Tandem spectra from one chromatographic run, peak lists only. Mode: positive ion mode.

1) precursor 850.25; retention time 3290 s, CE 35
-----
267.09  29
281.17  47
355.08  71
444.95  24
502.80  18
537.39  16
571.49  16
576.39  15
577.27  34
749.58  18
764.76  16
775.51  27
789.73  17
803.45  18
814.13  44
814.86  48
831.60  100
832.67  60
-----

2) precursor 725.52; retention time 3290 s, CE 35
-----
469.39  14
539.46  12
553.45  12
567.48  17
581.49  12
583.52  11
595.52  10
597.58  12
611.56  10
612.64  11
613.68  34
623.48  10
625.50  13
627.42  20
637.58  12
639.61  11
706.65  51
707.57  100
-----

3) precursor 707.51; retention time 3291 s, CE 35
-----
323.21  11
377.40  100
378.44  21
449.34  12
589.80  11
633.50  12
643.55  16
645.52  16
646.77  13
647.64  19
649.28  14
653.61  15
661.68  10
671.35  27
688.53  23
689.52  65
690.70  21
691.72  32
-----

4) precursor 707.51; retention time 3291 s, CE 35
-----
303.26  4
377.32  10
378.37  8
379.44  10
391.56  2
567.42  4
581.60  5
595.57  3
597.64  9
609.49  4
611.56  7
635.23  2
637.61  3
651.75  3
663.68  2
690.60  14
691.61  100
692.66  11
-----

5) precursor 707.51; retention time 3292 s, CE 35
-----
225.34  4
376.46  4
377.31  100
378.39  30
379.41  7
453.37  6
479.72  4
491.97  4
507.20  4
591.44  5
593.40  4
595.62  6
623.38  5
663.72  8
689.60  55
690.71  50
691.55  80
692.46  6
-----

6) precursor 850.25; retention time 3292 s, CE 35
-----
281.28  22
341.11  21
355.18  100
429.29  18
445.01  36
505.46  18
587.29  19
657.05  17
719.46  25
749.56  18
764.08  39
765.12  37
789.62  21
790.52  18
803.79  19
814.50  84
815.25  24
831.67  45
-----

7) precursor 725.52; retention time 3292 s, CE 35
-----
469.40  10
525.43  9
539.48  11
553.46  10
567.49  11
581.48  9
583.54  9
595.57  8
597.62  12
609.27  10
611.56  8
612.57  13
613.67  29
623.61  17
627.47  15
637.39  12
706.63  37
707.59  100
-----

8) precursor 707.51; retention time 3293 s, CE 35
-----
377.39  100
378.51  24
443.30  16
464.43  14
575.64  13
595.60  16
619.46  17
645.72  17
653.37  26
659.76  15
661.52  18
671.45  37
672.53  14
687.85  16
688.81  25
689.54  92
690.60  54
691.66  45
-----

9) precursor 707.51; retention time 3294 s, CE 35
-----
303.39  2
377.38  9
378.42  7
379.36  6
457.41  3
553.46  3
567.53  5
581.54  3
595.52  5
597.69  8
609.54  2
611.58  9
623.74  5
637.68  2
651.52  3
690.41  11
691.57  100
692.65  14
-----

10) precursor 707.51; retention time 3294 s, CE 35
-----
377.32  100
378.42  23
379.30  4
439.47  4
504.81  4
522.43  3
523.60  4
549.22  4
575.45  3
595.64  5
605.87  4
619.40  4
648.56  4
661.84  6
689.62  54
690.61  36
691.52  80
707.69  6
-----

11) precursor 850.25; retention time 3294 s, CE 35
-----
281.14  17
355.17  100
370.80  35
429.19  21
445.04  30
482.34  15
483.85  14
502.91  14
733.42  17
761.49  17
764.50  14
765.57  15
781.62  12
804.60  12
813.88  35
814.82  62
831.67  40
832.63  28
-----

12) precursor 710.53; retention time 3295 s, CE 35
-----
303.22  4
378.33  3
379.26  15
380.40  5
457.39  3
481.52  2
567.41  3
581.44  6
595.55  5
597.65  2
609.66  5
610.66  2
611.61  3
623.61  3
665.58  3
691.61  100
692.65  61
693.65  6
-----

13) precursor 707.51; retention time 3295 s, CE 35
-----
377.31  100
378.34  29
407.38  9
443.31  10
477.38  11
623.32  9
633.77  8
645.58  11
646.36  8
647.52  12
649.77  8
653.39  20
661.65  11
671.06  32
687.69  33
689.38  63
690.53  34
691.67  25
-----

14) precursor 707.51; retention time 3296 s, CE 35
-----
303.45  3
377.40  12
378.36  10
379.38  16
457.49  3
481.59  3
581.57  5
595.63  7
597.64  7
609.56  8
611.42  9
623.72  8
637.49  3
663.32  5
690.92  28
691.65  100
692.66  17
693.71  3
-----

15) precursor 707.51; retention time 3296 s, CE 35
-----
319.57  5
377.31  100
378.41  19
379.39  7
439.38  5
455.42  4
479.37  3
535.36  5
595.53  8
596.51  5
607.42  3
647.91  4
649.08  5
663.66  4
689.64  42
690.63  16
691.65  55
692.70  4
-----

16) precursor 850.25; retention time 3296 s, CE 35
-----
281.11  25
355.06  80
429.22  33
433.41  23
445.11  33
647.56  19
750.89  21
761.69  21
764.73  31
765.67  21
775.37  17
781.63  17
789.72  35
804.16  18
814.39  100
815.10  32
831.73  94
832.68  41
-----

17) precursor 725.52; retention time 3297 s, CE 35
-----
319.36  9
525.48  12
553.42  15
555.59  10
556.48  11
567.50  18
595.51  11
609.64  10
611.38  17
612.67  11
613.56  26
623.49  12
625.33  14
627.47  15
637.54  11
679.27  11
706.49  33
707.61  100
-----

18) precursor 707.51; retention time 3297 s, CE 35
-----
377.30  100
378.30  31
455.26  10
463.36  18
585.60  10
623.63  16
647.61  16
648.70  15
653.43  15
659.61  12
670.78  15
671.52  22
672.39  12
687.13  15
688.92  18
689.71  49
690.66  21
691.67  56
-----

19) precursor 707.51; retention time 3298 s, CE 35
-----
303.37  3
377.36  9
378.34  8
379.30  12
457.54  4
481.38  3
567.49  6
581.53  3
595.59  7
597.66  6
609.62  6
611.42  11
623.30  3
663.32  3
690.76  19
691.59  100
692.61  12
693.73  2
-----

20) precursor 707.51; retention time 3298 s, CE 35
-----
363.39  6
377.37  100
378.44  25
379.38  9
439.26  6
455.27  5
479.26  6
508.60  4
593.59  3
609.30  3
623.41  5
647.88  6
661.54  4
662.41  3
663.43  6
689.52  45
690.61  31
691.70  92
-----

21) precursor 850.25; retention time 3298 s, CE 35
-----
281.20  25
341.26  16
355.14  80
371.20  17
429.05  27
445.05  36
503.08  19
519.16  13
578.62  15
589.67  13
593.69  14
764.66  25
765.69  14
789.33  22
813.76  14
814.65  100
831.70  33
832.63  33
-----

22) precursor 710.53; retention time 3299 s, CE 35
-----
378.51  5
379.32  13
380.44  4
567.56  3
581.56  4
595.67  5
597.57  4
609.56  6
611.50  3
623.63  3
624.72  3
637.59  3
651.67  3
652.74  3
665.51  4
691.57  100
692.62  52
693.54  4
-----

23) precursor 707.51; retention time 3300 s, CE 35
-----
290.33  16
375.20  16
376.80  18
377.48  90
453.32  14
463.54  16
519.19  18
531.66  28
537.46  19
645.53  17
648.38  15
653.45  28
671.43  21
672.40  18
687.62  41
689.53  100
690.64  34
691.70  53
-----

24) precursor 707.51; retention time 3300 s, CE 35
-----
303.37  4
377.28  8
378.34  8
379.29  12
567.44  6
581.54  6
595.48  7
597.62  12
609.53  6
611.67  7
633.69  3
637.53  4
651.45  9
691.02  25
691.68  100
692.66  23
693.69  3
-----

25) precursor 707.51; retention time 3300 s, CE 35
-----
351.71  6
363.49  6
377.29  95
378.33  33
379.28  14
519.49  7
535.47  4
565.64  4
588.59  4
607.60  8
609.50  6
623.10  4
647.78  9
648.75  5
663.36  8
689.56  57
690.51  41
691.62  100
-----

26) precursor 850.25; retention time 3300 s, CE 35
-----
267.29  13
281.21  27
341.14  13
355.16  100
371.08  17
429.03  24
445.07  20
483.43  13
503.15  26
576.47  15
617.64  13
637.13  16
764.77  17
781.64  21
813.71  12
814.64  42
831.44  23
832.68  17
-----

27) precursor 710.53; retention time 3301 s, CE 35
-----
303.33  5
378.46  3
379.35  14
380.40  3
539.61  2
553.29  5
567.49  3
581.54  2
595.62  4
597.57  2
609.62  4
623.57  4
651.55  3
652.53  3
665.45  2
691.63  100
692.61  48
693.62  4
-----

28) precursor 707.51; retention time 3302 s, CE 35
-----
377.45  100
378.36  27
474.56  12
507.53  10
596.70  11
617.82  10
623.24  16
647.06  13
653.58  20
654.64  12
662.24  10
670.45  16
671.46  35
687.53  35
688.62  40
689.62  68
690.62  15
691.66  34
-----

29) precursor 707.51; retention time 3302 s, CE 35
-----
377.42  11
378.34  13
379.37  14
439.51  3
457.38  3
581.53  4
595.44  3
597.59  9
609.62  4
611.52  9
623.41  7
637.60  3
649.37  4
651.55  4
690.59  10
691.62  100
692.53  16
693.29  4
-----

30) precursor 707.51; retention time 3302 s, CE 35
-----
377.24  100
378.32  16
379.39  5
439.52  5
461.29  5
506.63  6
508.54  3
535.64  3
616.59  3
620.63  3
647.61  5
661.34  6
663.46  9
689.07  10
689.75  44
690.75  16
691.61  45
692.50  3
-----

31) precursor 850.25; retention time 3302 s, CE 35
-----
267.03  18
281.22  34
340.53  14
355.12  100
371.10  61
428.96  23
483.46  13
503.03  35
631.58  14
663.80  14
675.65  18
761.59  25
764.47  14
789.64  18
814.17  29
814.79  63
831.57  36
832.49  19
-----

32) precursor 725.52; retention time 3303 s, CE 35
-----
469.48  13
539.47  12
553.42  16
557.54  9
581.51  13
595.44  13
597.57  12
609.53  16
611.74  11
612.65  11
613.54  30
623.44  15
625.56  11
627.70  20
637.52  16
639.64  11
706.56  43
707.64  100
-----

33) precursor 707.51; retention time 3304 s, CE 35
-----
377.35  100
378.39  22
492.49  10
533.57  10
545.69  10
591.60  20
617.38  18
618.89  12
645.52  22
647.10  13
647.77  13
661.51  12
687.54  20
688.56  29
689.56  69
690.58  25
691.66  45
705.73  11
-----

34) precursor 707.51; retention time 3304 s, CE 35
-----
303.29  3
377.27  11
378.27  10
379.43  17
457.34  3
553.38  4
567.58  5
581.59  3
595.48  6
597.51  10
609.68  3
611.54  7
623.49  4
651.47  4
665.09  3
690.77  18
691.65  100
692.68  16
-----

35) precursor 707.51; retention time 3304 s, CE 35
-----
301.27  5
377.28  100
378.41  29
379.42  19
452.55  6
533.42  9
595.58  6
614.56  6
623.50  10
647.16  8
649.63  8
662.76  7
663.48  15
671.66  8
689.59  66
690.73  48
691.70  90
692.51  8
-----

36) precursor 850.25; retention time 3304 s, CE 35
-----
281.18  22
325.00  23
341.06  18
355.19  65
371.20  16
428.98  21
444.99  30
518.94  17
587.01  16
718.92  21
761.53  19
764.45  20
781.66  26
789.65  20
803.58  26
814.41  100
831.62  45
832.51  25
-----

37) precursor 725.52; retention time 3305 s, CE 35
-----
455.36  11
525.52  9
553.53  14
567.43  14
581.41  12
583.58  12
595.53  17
597.47  12
609.58  14
611.42  14
612.58  10
613.66  31
623.58  11
625.51  10
627.45  18
637.55  13
706.58  33
707.59  100
-----

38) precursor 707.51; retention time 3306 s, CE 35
-----
375.25  14
377.41  100
378.46  24
463.34  18
477.51  13
479.39  24
595.66  15
609.51  14
623.49  17
648.08  14
662.74  14
671.27  32
687.53  42
688.83  65
689.57  66
690.67  17
691.71  38
692.63  16
-----

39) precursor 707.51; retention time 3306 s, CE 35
-----
303.18  4
377.48  8
378.33  10
379.36  9
439.37  2
553.52  2
567.56  5
581.42  4
595.52  6
597.60  5
609.50  4
611.62  5
623.64  3
649.71  3
651.60  2
663.51  3
691.53  100
692.62  14
-----

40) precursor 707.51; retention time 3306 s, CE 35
-----
377.28  100
378.37  15
379.35  5
507.62  3
519.41  5
538.61  3
593.59  4
623.50  5
633.79  4
647.21  3
649.33  3
650.27  3
661.81  8
662.88  3
689.58  47
690.66  27
691.63  50
692.68  4
-----

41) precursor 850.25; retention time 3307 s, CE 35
-----
281.12  59
341.10  24
349.46  18
355.16  100
371.01  36
429.13  39
445.02  30
483.43  22
575.65  18
640.88  26
717.53  21
764.52  60
789.61  24
791.50  22
803.80  35
814.82  97
831.58  67
832.66  27
-----

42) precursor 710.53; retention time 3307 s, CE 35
-----
377.46  3
379.39  11
380.25  4
457.41  3
567.43  2
581.53  3
582.48  3
595.36  5
597.41  2
598.52  3
609.60  7
623.35  5
624.34  3
651.61  4
665.50  3
691.60  100
692.62  51
693.53  7
-----

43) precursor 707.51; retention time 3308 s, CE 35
-----
377.34  100
378.40  12
507.58  9
517.61  10
575.62  10
591.67  9
619.52  8
645.63  9
647.55  13
653.55  13
670.54  12
671.55  10
673.15  14
687.66  13
688.78  39
689.76  35
690.59  33
691.49  27
-----

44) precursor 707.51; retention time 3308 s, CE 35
-----
303.38  4
377.29  13
378.33  12
379.33  13
525.58  3
553.64  4
567.72  5
581.51  3
595.50  6
597.62  6
609.59  6
611.59  7
637.53  5
651.58  3
663.48  2
690.87  19
691.64  100
692.62  19
-----

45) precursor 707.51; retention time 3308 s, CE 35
-----
377.42  100
378.35  23
379.34  4
453.30  3
463.42  3
479.47  7
552.42  3
559.50  5
561.66  2
580.66  3
605.59  3
623.40  4
632.31  4
647.49  5
662.98  6
689.57  45
690.55  20
691.62  43
-----

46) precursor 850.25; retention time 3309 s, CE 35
-----
281.08  24
355.18  64
429.01  25
445.00  22
502.88  14
519.29  21
593.31  13
637.32  15
661.48  14
673.56  12
717.79  11
764.52  22
774.25  13
786.50  13
813.66  16
814.60  100
831.73  64
832.57  15
-----

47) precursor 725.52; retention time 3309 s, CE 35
-----
469.45  16
525.46  13
553.52  18
556.58  15
567.50  17
581.56  17
583.47  15
595.58  15
597.32  15
611.56  17
612.58  13
613.64  41
623.42  16
625.56  15
627.52  22
637.56  16
706.71  71
707.64  100
-----

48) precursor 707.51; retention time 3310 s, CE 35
-----
377.29  100
378.30  22
463.41  17
505.58  10
518.40  11
575.76  12
623.54  9
647.58  12
649.65  11
653.70  15
661.37  9
671.43  27
672.24  9
687.67  28
688.50  28
689.54  73
690.54  24
691.60  28
-----

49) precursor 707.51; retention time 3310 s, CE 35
-----
303.34  3
377.24  7
378.29  8
379.37  11
457.44  6
567.56  6
581.59  3
595.47  6
597.06  3
597.75  3
609.51  7
611.67  4
623.50  2
649.50  3
651.66  4
673.33  2
691.50  100
692.62  15
-----

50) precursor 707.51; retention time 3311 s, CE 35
-----
339.23  5
363.62  4
377.32  100
378.35  21
379.47  13
478.46  6
508.68  4
538.01  4
552.27  3
559.70  3
623.47  8
650.73  3
671.32  3
680.08  3
689.59  43
690.61  39
691.72  75
707.71  3
-----

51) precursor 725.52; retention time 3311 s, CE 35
-----
469.51  12
538.42  8
539.51  12
553.44  12
567.51  13
581.52  17
595.52  12
597.60  10
609.50  11
611.50  11
612.60  9
613.64  26
623.63  11
625.60  14
627.62  17
637.63  14
706.65  37
707.63  100
-----

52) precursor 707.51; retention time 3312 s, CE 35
-----
376.77  23
377.40  96
378.44  19
405.61  10
449.32  12
609.26  15
619.51  11
631.48  15
645.62  20
648.64  14
653.63  21
661.60  14
671.45  16
687.63  24
688.55  35
689.50  100
690.52  32
691.64  23
-----

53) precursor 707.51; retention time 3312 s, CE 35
-----
377.35  10
378.32  9
379.47  14
457.66  3
509.73  3
553.38  3
567.53  3
581.60  6
595.34  7
597.51  5
609.59  5
611.57  8
651.73  3
665.63  4
690.78  20
691.57  100
692.60  16
693.43  4
-----

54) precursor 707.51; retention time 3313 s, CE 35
-----
377.36  100
378.43  27
395.35  6
435.49  3
454.35  3
479.33  3
550.38  3
579.68  4
589.51  3
607.58  3
623.07  4
647.28  4
648.33  4
661.64  5
679.43  4
689.58  41
690.72  30
691.71  27
-----

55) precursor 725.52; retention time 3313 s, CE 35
-----
469.37  12
539.47  12
553.46  9
567.51  13
581.56  13
583.53  11
595.57  11
597.59  13
609.57  9
612.69  10
613.60  28
623.46  17
625.54  10
627.66  18
637.52  11
679.38  10
706.57  42
707.59  100
-----

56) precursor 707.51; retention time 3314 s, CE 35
-----
311.30  5
377.38  100
378.38  7
437.28  6
462.80  5
507.56  5
537.26  5
559.46  4
595.33  9
606.70  4
633.39  9
647.48  9
661.53  5
688.71  7
689.65  60
690.68  12
691.63  7
692.64  5
-----

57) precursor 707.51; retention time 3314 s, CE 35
-----
303.39  2
365.61  2
377.25  10
378.26  8
379.37  12
439.46  2
457.45  3
464.72  3
567.67  5
581.42  4
595.43  5
597.75  5
611.61  5
623.46  4
651.47  3
690.75  17
691.59  100
692.55  15
-----

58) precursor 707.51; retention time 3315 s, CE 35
-----
363.43  4
377.33  100
378.27  18
379.27  5
507.45  3
561.54  3
607.45  3
619.36  3
623.04  5
635.61  3
647.44  6
649.39  3
663.43  3
664.78  3
689.58  35
690.56  26
691.63  45
692.62  3
-----

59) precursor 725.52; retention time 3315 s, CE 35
-----
525.54  11
539.43  11
553.55  12
567.47  13
569.53  11
581.48  14
583.58  11
595.45  14
597.51  13
609.53  14
611.52  14
612.54  10
613.66  30
623.48  13
627.69  23
637.54  12
706.67  46
707.55  100
-----

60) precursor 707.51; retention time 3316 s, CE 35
-----
377.32  100
378.23  9
475.33  7
507.52  5
517.59  5
533.22  8
546.65  5
619.47  6
646.77  5
647.61  6
649.47  9
660.74  8
670.69  5
688.66  11
689.56  61
690.70  15
691.61  14
707.13  5
-----

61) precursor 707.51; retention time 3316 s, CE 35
-----
303.39  3
377.27  8
378.35  7
379.33  10
567.55  3
581.38  3
595.39  5
597.68  5
609.57  6
611.59  3
623.66  4
651.59  2
673.41  3
691.53  100
692.59  12
693.51  2
-----

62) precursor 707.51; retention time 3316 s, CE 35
-----
301.19  4
361.38  3
377.31  100
378.41  23
379.36  7
507.51  7
587.60  3
591.56  4
623.44  9
647.57  6
649.56  6
651.65  3
661.55  3
665.99  4
689.58  59
690.75  35
691.58  69
692.70  7
-----

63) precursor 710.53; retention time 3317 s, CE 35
-----
303.41  5
377.27  3
379.40  17
380.51  4
457.60  4
481.53  3
553.63  3
567.58  4
581.56  4
595.57  7
609.40  6
612.64  3
623.46  5
651.62  5
665.49  3
691.65  100
692.60  50
693.66  7
-----

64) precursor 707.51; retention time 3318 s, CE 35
-----
377.28  100
378.38  9
435.31  5
453.49  6
454.59  7
506.73  6
573.52  5
595.45  8
619.77  5
632.30  5
647.03  6
647.65  10
648.52  6
662.75  7
688.62  14
689.63  68
690.65  17
691.69  11
-----

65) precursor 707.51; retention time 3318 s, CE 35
-----
377.39  9
378.28  10
379.44  10
457.24  4
525.49  3
539.40  4
567.60  6
581.61  3
595.66  8
597.63  4
609.58  8
611.52  7
623.51  3
651.54  4
673.62  3
690.69  15
691.62  100
692.61  11
-----

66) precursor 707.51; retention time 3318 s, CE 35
-----
367.27  3
377.31  100
378.27  14
379.33  7
421.26  3
453.22  3
563.72  4
599.65  3
607.35  5
647.62  5
661.92  5
662.76  3
679.74  3
689.58  55
690.52  46
691.57  53
692.58  11
693.59  3
-----

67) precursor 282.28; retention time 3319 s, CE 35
-----
95.01  4
136.18  4
149.18  4
150.17  7
163.13  3
164.20  6
171.18  4
177.16  3
178.27  5
192.22  4
199.27  3
213.21  4
227.30  4
247.40  4
248.33  90
265.49  10
266.31  100
267.13  3
-----

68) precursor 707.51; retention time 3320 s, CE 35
-----
376.28  7
377.35  100
378.42  12
439.44  5
453.41  6
463.65  5
479.27  6
553.54  5
577.20  10
587.49  6
595.56  8
621.58  5
646.68  7
647.43  7
649.15  7
688.48  8
689.63  65
690.64  9
-----

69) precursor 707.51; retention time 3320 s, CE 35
-----
303.27  4
377.38  13
378.43  10
379.46  10
553.38  4
567.62  4
581.33  7
595.59  5
597.66  4
609.52  3
611.55  5
623.52  4
637.72  2
651.34  3
665.78  2
690.74  15
691.62  100
692.67  12
-----

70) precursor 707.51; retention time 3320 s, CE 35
-----
377.30  100
378.32  18
379.30  5
479.48  6
507.46  7
517.47  3
520.17  4
565.43  3
594.03  4
623.44  4
648.52  4
649.69  4
665.72  3
676.51  5
689.55  58
690.58  28
691.64  68
692.57  6
-----

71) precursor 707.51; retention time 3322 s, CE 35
-----
263.10  4
295.30  4
377.31  100
378.39  8
432.19  5
479.39  5
561.92  4
609.41  7
632.03  6
647.66  4
671.92  7
678.60  4
688.05  4
688.79  17
689.63  49
690.59  10
691.73  13
692.39  4
-----

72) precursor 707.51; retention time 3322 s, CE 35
-----
303.47  3
377.33  9
378.43  8
379.44  18
479.76  3
481.31  3
508.39  2
524.95  2
581.39  6
595.63  9
597.46  8
609.73  2
611.52  7
623.53  5
637.29  4
690.73  10
691.61  100
692.58  18
-----

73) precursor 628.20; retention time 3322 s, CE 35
-----
191.14  11
207.15  10
223.06  25
267.19  16
297.46  8
355.17  45
371.09  100
445.00  30
515.46  8
516.55  7
529.60  15
530.48  7
553.40  11
583.72  7
592.77  24
595.42  14
609.51  80
610.50  32
-----

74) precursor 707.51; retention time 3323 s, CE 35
-----
377.32  100
378.38  18
379.30  12
433.34  3
451.56  4
453.33  4
593.82  3
595.57  5
623.53  4
634.72  4
646.30  3
647.72  9
661.53  6
662.69  4
689.63  53
690.67  19
691.63  51
692.62  9
-----

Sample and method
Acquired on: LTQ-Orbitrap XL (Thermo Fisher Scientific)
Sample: blank injection
Data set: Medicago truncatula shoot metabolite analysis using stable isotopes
